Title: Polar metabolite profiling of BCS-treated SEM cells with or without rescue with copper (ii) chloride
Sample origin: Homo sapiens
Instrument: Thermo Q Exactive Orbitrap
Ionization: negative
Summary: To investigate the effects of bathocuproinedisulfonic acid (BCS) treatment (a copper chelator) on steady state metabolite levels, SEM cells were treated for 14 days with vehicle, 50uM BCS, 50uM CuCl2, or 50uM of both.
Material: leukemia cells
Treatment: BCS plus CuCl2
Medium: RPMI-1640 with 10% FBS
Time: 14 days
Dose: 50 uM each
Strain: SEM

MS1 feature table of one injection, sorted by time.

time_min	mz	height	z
8.71	163.113	2.6e5	-
8.71	139.051	1.7e5	-
8.71	262.057	1.6e5	-
8.71	227.020	1.6e5	-
8.71	506.980	1.5e5	-
8.71	248.034	1.4e5	-
8.71	303.072	1.4e5	-
8.71	281.030	1.3e5	-
8.71	288.976	1.3e5	-
8.73	193.035	4.9e5	-
8.73	220.179	3.7e5	-
8.73	557.074	1.9e5	-
8.73	245.040	1.4e5	-
8.73	280.029	1.3e5	-
8.76	165.095	1.2e6	-
8.76	171.103	3.8e5	-
8.76	288.120	3.5e5	-
8.76	342.127	1.6e5	-
8.76	453.022	1.6e5	-
8.76	244.986	1.2e5	-
8.76	548.955	1.1e5	-
8.76	520.107	1.1e5	-
8.78	165.055	3.7e5	-
8.78	157.087	2.8e5	-
8.78	372.023	2.1e5	-
8.78	221.030	2.0e5	-
8.78	233.155	1.9e5	-
8.78	281.249	1.6e5	-
8.80	422.143	1.8e6	1
8.80	546.957	5.4e5	1
8.81	319.099	2.8e5	-
8.81	185.155	2.3e5	-
8.81	152.035	1.4e5	-
8.81	443.048	1.2e5	-
8.81	112.985	1.1e5	-
8.82	422.040	2.3e5	-
8.83	196.025	8.2e5	-
8.83	164.982	7.1e5	-
8.83	338.062	3.0e5	-
8.83	246.034	3.0e5	1
8.83	170.008	2.7e5	-
8.83	193.014	2.7e5	-
8.83	238.978	2.4e5	-
8.83	139.023	2.2e5	-
8.83	338.904	2.0e5	-
8.83	136.033	1.9e5	-
8.83	610.177	1.9e5	-
8.83	143.035	1.8e5	-
8.83	403.110	1.8e5	-
8.83	229.047	1.5e5	-
8.83	291.160	1.3e5	-
8.85	256.096	1.2e6	1
8.85	88.040	1.2e6	-
8.85	197.022	1.0e6	-
8.85	255.992	5.2e5	1
8.85	345.067	4.7e5	1
8.85	92.047	4.7e5	-
8.85	115.040	4.6e5	-
8.85	351.093	3.7e5	1
8.85	242.080	3.0e5	-
8.85	229.083	2.3e5	-
8.85	138.015	2.0e5	-
8.85	127.040	2.0e5	-
8.85	76.012	2.0e5	-
8.85	292.072	1.7e5	-
8.85	373.099	1.7e5	-
8.85	244.986	1.2e5	-
8.85	250.145	1.2e5	-
8.85	103.040	1.0e5	-
8.85	238.065	1.0e5	-
8.87	381.085	9.1e5	1
8.87	419.064	8.3e5	1
8.87	325.059	7.8e5	-
8.87	306.052	6.6e5	-
8.87	411.095	4.7e5	1
8.87	223.046	3.7e5	-
8.87	561.970	2.1e5	1
8.87	279.053	1.3e5	-
8.88	212.002	4.6e5	-
8.88	93.034	2.9e5	-
8.88	226.049	2.7e5	-
8.88	357.068	2.4e5	-
8.88	418.068	2.4e5	-
8.88	380.089	2.4e5	-
8.88	163.062	2.3e5	-
8.88	201.982	2.2e5	-
8.88	337.095	1.8e5	-
8.88	379.050	1.7e5	-
8.88	338.017	1.5e5	-
8.88	137.007	1.4e5	-
8.88	110.991	1.2e5	-
8.88	352.057	1.2e5	-
8.88	124.988	1.2e5	-
8.88	183.103	1.1e5	-
8.90	439.149	1.1e6	-
8.90	312.037	3.6e5	-
8.90	91.022	2.0e6	-
8.90	425.094	1.6e6	1
8.90	143.108	1.1e6	-
8.90	119.035	8.0e5	-
